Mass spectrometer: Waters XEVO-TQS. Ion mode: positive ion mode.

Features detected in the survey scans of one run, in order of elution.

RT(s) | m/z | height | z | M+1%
386 | 394.640 | 3.1e7 | - | -
386 | 71.604 | 3.0e7 | - | -
386 | 114.470 | 3.0e7 | - | -
386 | 290.647 | 2.8e7 | - | -
386 | 85.094 | 2.7e7 | - | -
386 | 84.842 | 2.6e7 | - | -
386 | 84.905 | 2.6e7 | - | -
386 | 85.031 | 2.4e7 | - | -
386 | 84.968 | 2.4e7 | - | -
386 | 84.779 | 2.3e7 | - | -
386 | 85.220 | 2.3e7 | - | -
386 | 84.653 | 2.2e7 | - | -
386 | 85.283 | 2.0e7 | - | -
386 | 133.444 | 2.0e7 | - | -
386 | 84.590 | 2.0e7 | - | -
388 | 450.983 | 3.4e7 | - | -
388 | 450.857 | 3.4e7 | 2 | 80
388 | 450.920 | 3.4e7 | 2 | 81
388 | 451.235 | 3.3e7 | - | -
388 | 451.046 | 3.2e7 | - | -
388 | 451.109 | 3.2e7 | - | -
388 | 451.172 | 3.1e7 | - | -
388 | 450.794 | 2.9e7 | - | -
388 | 451.298 | 2.9e7 | - | -
388 | 450.731 | 2.7e7 | - | -
388 | 450.668 | 2.5e7 | - | -
388 | 85.157 | 2.5e7 | - | -
388 | 84.716 | 2.1e7 | - | -
388 | 450.605 | 1.9e7 | - | -
388 | 85.346 | 1.6e7 | - | -
388 | 84.527 | 1.3e7 | - | -
390 | 412.539 | 3.1e7 | - | -
390 | 186.204 | 2.8e7 | - | -
390 | 186.015 | 2.8e7 | - | -
390 | 275.015 | 2.8e7 | - | -
390 | 186.078 | 2.8e7 | - | -
390 | 275.078 | 2.7e7 | - | -
390 | 275.204 | 2.7e7 | - | -
390 | 274.952 | 2.7e7 | - | -
390 | 186.141 | 2.6e7 | - | -
390 | 186.267 | 2.6e7 | - | -
390 | 274.826 | 2.6e7 | - | -
390 | 186.330 | 2.6e7 | - | -
390 | 275.141 | 2.6e7 | - | -
390 | 185.889 | 2.6e7 | - | -
390 | 275.268 | 2.5e7 | - | -
390 | 185.952 | 2.5e7 | - | -
390 | 274.889 | 2.4e7 | - | -
390 | 274.763 | 2.4e7 | - | -
390 | 274.700 | 2.2e7 | - | -
390 | 275.394 | 2.2e7 | - | -
390 | 275.457 | 2.0e7 | - | -
392 | 204.043 | 3.0e7 | - | -
392 | 204.169 | 2.8e7 | - | -
392 | 411.152 | 2.5e7 | - | -
392 | 204.295 | 2.5e7 | - | -
392 | 275.331 | 2.5e7 | - | -
392 | 411.215 | 2.4e7 | - | -
392 | 411.089 | 2.4e7 | - | -
392 | 410.963 | 2.4e7 | 2 | 79
392 | 203.728 | 2.4e7 | - | -
392 | 411.026 | 2.3e7 | - | -
392 | 274.637 | 2.3e7 | - | -
392 | 411.278 | 2.2e7 | - | -
392 | 411.341 | 2.1e7 | - | -
392 | 410.837 | 2.1e7 | - | -
392 | 410.900 | 2.1e7 | - | -
392 | 410.711 | 2.0e7 | - | -
392 | 410.648 | 1.7e7 | - | -
394 | 262.536 | 2.8e7 | - | -
394 | 203.917 | 2.5e7 | - | -
394 | 204.358 | 2.5e7 | - | -
394 | 410.774 | 2.1e7 | - | -
394 | 411.404 | 2.0e7 | - | -
396 | 279.112 | 3.9e7 | - | -
396 | 279.049 | 3.9e7 | - | -
396 | 278.986 | 3.9e7 | 2 | 50
396 | 279.175 | 3.8e7 | - | -
396 | 278.860 | 3.8e7 | - | -
396 | 279.301 | 3.7e7 | - | -
396 | 278.923 | 3.7e7 | - | -
396 | 279.364 | 3.6e7 | - | -
396 | 278.797 | 3.4e7 | - | -
396 | 278.734 | 3.3e7 | - | -
396 | 278.671 | 3.2e7 | - | -
396 | 279.427 | 2.8e7 | - | -
396 | 278.608 | 2.7e7 | - | -
396 | 204.232 | 2.6e7 | - | -
396 | 204.421 | 1.8e7 | - | -
396 | 278.545 | 1.5e7 | - | -
398 | 279.238 | 4.1e7 | - | -
398 | 203.980 | 2.8e7 | - | -
398 | 203.791 | 2.8e7 | - | -
398 | 204.106 | 2.8e7 | - | -
398 | 203.854 | 2.4e7 | - | -
398 | 203.602 | 1.8e7 | - | -
398 | 361.867 | 1.5e7 | - | -
398 | 303.693 | 1.3e7 | - | -
400 | 361.552 | 4.8e7 | - | -
400 | 458.482 | 2.0e7 | - | -
400 | 458.545 | 1.8e7 | - | -
400 | 457.978 | 1.4e7 | - | -
400 | 486.590 | 1.2e7 | - | -
400 | 486.464 | 1.1e7 | - | -
402 | 458.419 | 2.1e7 | - | -
402 | 458.608 | 1.8e7 | - | -
402 | 334.199 | 1.5e7 | - | -
402 | 334.514 | 1.4e7 | - | -
402 | 333.946 | 1.4e7 | - | -
402 | 334.136 | 1.3e7 | - | -
402 | 334.009 | 1.3e7 | - | -
402 | 334.577 | 1.3e7 | - | -
402 | 334.451 | 1.3e7 | - | -
402 | 334.072 | 1.1e7 | - | -
402 | 486.338 | 1.1e7 | - | -
402 | 334.640 | 1.1e7 | - | -
402 | 486.527 | 1.1e7 | - | -
404 | 220.935 | 5.6e7 | - | -
404 | 304.387 | 5.3e7 | - | -
404 | 304.261 | 5.3e7 | - | -
404 | 221.250 | 5.3e7 | - | -
404 | 220.998 | 5.3e7 | 2 | 39
404 | 221.061 | 5.2e7 | 2 | 29
404 | 220.872 | 5.1e7 | - | -
404 | 221.314 | 5.0e7 | - | -
404 | 220.809 | 4.6e7 | - | -
404 | 221.377 | 4.1e7 | - | -
404 | 220.746 | 4.1e7 | - | -
404 | 221.440 | 3.6e7 | - | -
404 | 220.620 | 3.2e7 | - | -
404 | 458.293 | 2.0e7 | 2 | 59
404 | 458.356 | 1.9e7 | - | -
404 | 361.804 | 1.8e7 | - | -
404 | 458.230 | 1.8e7 | 2 | 81
404 | 333.883 | 1.8e7 | - | -
404 | 220.557 | 1.7e7 | - | -
404 | 458.104 | 1.6e7 | - | -
404 | 458.041 | 1.6e7 | - | -
404 | 305.584 | 1.3e7 | - | -
404 | 486.401 | 1.2e7 | - | -
404 | 305.647 | 1.0e7 | - | -
406 | 190.932 | 6.2e7 | - | -
406 | 190.806 | 5.9e7 | - | -
406 | 190.743 | 5.5e7 | - | -
406 | 191.373 | 5.4e7 | - | -
406 | 304.450 | 5.3e7 | - | -
406 | 221.124 | 5.2e7 | - | -
406 | 221.187 | 5.1e7 | - | -
406 | 190.680 | 4.9e7 | - | -
406 | 191.436 | 4.5e7 | - | -
406 | 190.617 | 4.3e7 | - | -
406 | 220.683 | 3.7e7 | - | -
406 | 251.127 | 1.9e7 | - | -
406 | 251.064 | 1.9e7 | - | -
406 | 458.167 | 1.7e7 | 2 | 91
406 | 334.388 | 1.2e7 | - | -
408 | 361.741 | 2.7e7 | - | -
408 | 251.253 | 2.0e7 | - | -
408 | 251.190 | 1.9e7 | - | -
408 | 250.938 | 1.9e7 | - | -
408 | 251.001 | 1.9e7 | - | -
408 | 251.316 | 1.7e7 | - | -
408 | 250.749 | 1.7e7 | - | -
408 | 250.875 | 1.7e7 | - | -
408 | 331.677 | 1.6e7 | - | -
408 | 250.812 | 1.6e7 | - | -
408 | 251.379 | 1.6e7 | - | -
408 | 250.686 | 1.4e7 | - | -
410 | 359.724 | 2.1e7 | - | -
410 | 245.202 | 2.1e7 | - | -
410 | 323.232 | 1.8e7 | - | -
410 | 323.358 | 1.6e7 | - | -
412 | 244.194 | 3.9e7 | 2 | 52
412 | 244.068 | 3.8e7 | 2 | 51
412 | 244.320 | 3.7e7 | - | -
412 | 244.005 | 3.7e7 | 2 | 50
412 | 244.131 | 3.7e7 | 2 | 52
412 | 243.942 | 3.6e7 | - | -
412 | 244.257 | 3.5e7 | - | -
412 | 243.879 | 3.4e7 | - | -
412 | 243.816 | 3.1e7 | - | -
412 | 244.383 | 3.1e7 | - | -
412 | 243.753 | 2.9e7 | - | -
412 | 243.690 | 2.8e7 | - | -
412 | 244.446 | 2.7e7 | - | -
412 | 243.627 | 2.5e7 | - | -
412 | 245.265 | 2.2e7 | - | -
412 | 245.139 | 2.1e7 | - | -
412 | 244.950 | 2.1e7 | - | -
412 | 244.761 | 1.9e7 | - | -
412 | 323.106 | 1.8e7 | - | -
412 | 323.169 | 1.7e7 | - | -
412 | 323.043 | 1.7e7 | - | -
412 | 245.391 | 1.7e7 | - | -
412 | 322.980 | 1.6e7 | - | -
412 | 323.295 | 1.5e7 | - | -
412 | 322.854 | 1.5e7 | - | -
412 | 322.917 | 1.5e7 | - | -
414 | 245.076 | 2.3e7 | - | -
414 | 245.013 | 2.1e7 | - | -
